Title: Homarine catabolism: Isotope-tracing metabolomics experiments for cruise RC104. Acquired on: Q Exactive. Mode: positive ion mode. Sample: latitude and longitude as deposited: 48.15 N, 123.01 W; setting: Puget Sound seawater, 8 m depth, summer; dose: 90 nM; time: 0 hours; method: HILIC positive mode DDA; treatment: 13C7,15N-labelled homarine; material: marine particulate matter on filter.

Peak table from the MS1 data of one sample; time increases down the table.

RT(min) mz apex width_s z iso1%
24.12 120.033 8.4e4 66 - -
24.12 151.035 5.1e4 106 - -
24.14 116.002 3.3e5 94 - -
24.14 159.061 7.0e4 81 - -
24.14 236.074 4.5e4 23 - -
24.16 82.014 7.3e5 104 - -
24.16 158.015 2.1e5 79 - -
24.18 100.025 2.3e6 83 1 13
24.18 95.050 1.1e6 24 - -
24.18 74.061 4.5e5 5 - -
24.18 132.966 1.1e5 39 - -
24.18 90.526 1.0e5 26 - -
24.18 120.024 6.9e4 69 - -
24.21 216.094 4.9e4 66 - -
24.21 99.041 4.8e4 35 - -
24.23 118.035 5.2e5 40 1 12
24.23 84.012 1.3e5 59 - -
24.23 195.974 7.1e4 43 - -
24.27 391.284 9.1e4 6 1 25
24.32 219.989 5.2e4 22 - -
24.32 154.948 4.6e4 37 - -
24.34 83.038 7.1e4 22 - -
24.45 83.038 1.0e5 10 - -
24.45 220.919 8.0e4 26 - -
24.47 123.007 2.1e5 28 1 4
24.49 124.004 2.2e5 28 - -
24.49 222.952 4.5e4 22 - -
24.52 74.061 9.9e5 17 1 3
24.52 96.958 3.5e5 27 - -
24.52 244.934 1.0e5 25 1 27
24.52 288.924 5.5e4 26 - -
24.52 326.884 4.3e4 27 - -
24.53 119.082 3.0e5 16 - -
24.53 284.927 1.2e5 27 - -
24.53 260.912 7.3e4 26 - -
24.55 95.050 1.1e6 7 - -
24.55 416.870 5.4e4 28 - -
24.57 74.061 1.2e6 16 - -
24.57 103.087 3.5e5 24 - -
24.57 163.033 2.0e5 33 - -
24.57 86.084 6.3e4 33 - -
24.57 117.102 5.9e4 28 - -
24.57 142.098 4.9e4 9 - -
24.57 160.023 4.9e4 28 - -
24.59 203.956 2.2e5 27 - -
24.59 170.950 7.8e4 4 - -
24.61 140.971 7.8e4 22 - -
24.61 188.948 4.4e4 24 - -
24.63 95.050 1.2e6 20 - -
24.63 588.870 4.8e4 10 - -
24.64 169.980 9.7e4 5 - -
24.64 84.056 9.5e4 83 - -
24.64 97.076 7.6e4 34 - -
24.64 87.056 7.2e4 32 - -
24.64 128.118 5.4e4 17 - -
24.64 86.080 5.1e4 11 - -
24.64 116.082 5.1e4 23 - -
24.66 350.898 6.8e4 31 - -
24.68 486.852 6.1e4 11 - -
24.70 83.038 1.1e5 20 - -
24.70 89.071 4.5e4 38 - -
24.74 528.851 5.3e4 10 - -
24.74 612.833 4.9e4 8 - -
24.75 128.876 5.5e4 5 - -
24.79 126.103 1.1e5 12 - -
24.79 128.927 9.9e4 14 - -
24.79 499.828 5.6e4 6 - -
24.79 652.855 5.5e4 5 - -
24.79 113.071 5.1e4 47 - -
24.79 615.799 5.1e4 14 - -
24.79 128.850 4.3e4 10 - -
24.80 128.980 1.4e5 11 - -
24.80 227.970 4.5e4 22 - -
24.84 128.577 7.3e4 9 - -
24.84 466.849 7.2e4 11 - -
24.84 99.056 5.3e4 43 - -
24.86 90.092 1.0e6 4 - -
24.86 129.332 8.7e4 21 - -
24.86 128.971 7.1e4 10 - -
24.86 374.883 6.0e4 24 - -
24.86 180.940 5.4e4 13 - -
24.86 292.876 4.8e4 5 - -
24.86 114.066 4.5e4 16 - -
24.86 234.077 4.3e4 13 - -
24.88 564.829 4.3e4 11 - -
24.91 215.087 9.7e4 55 - -
24.91 105.045 4.4e4 5 - -
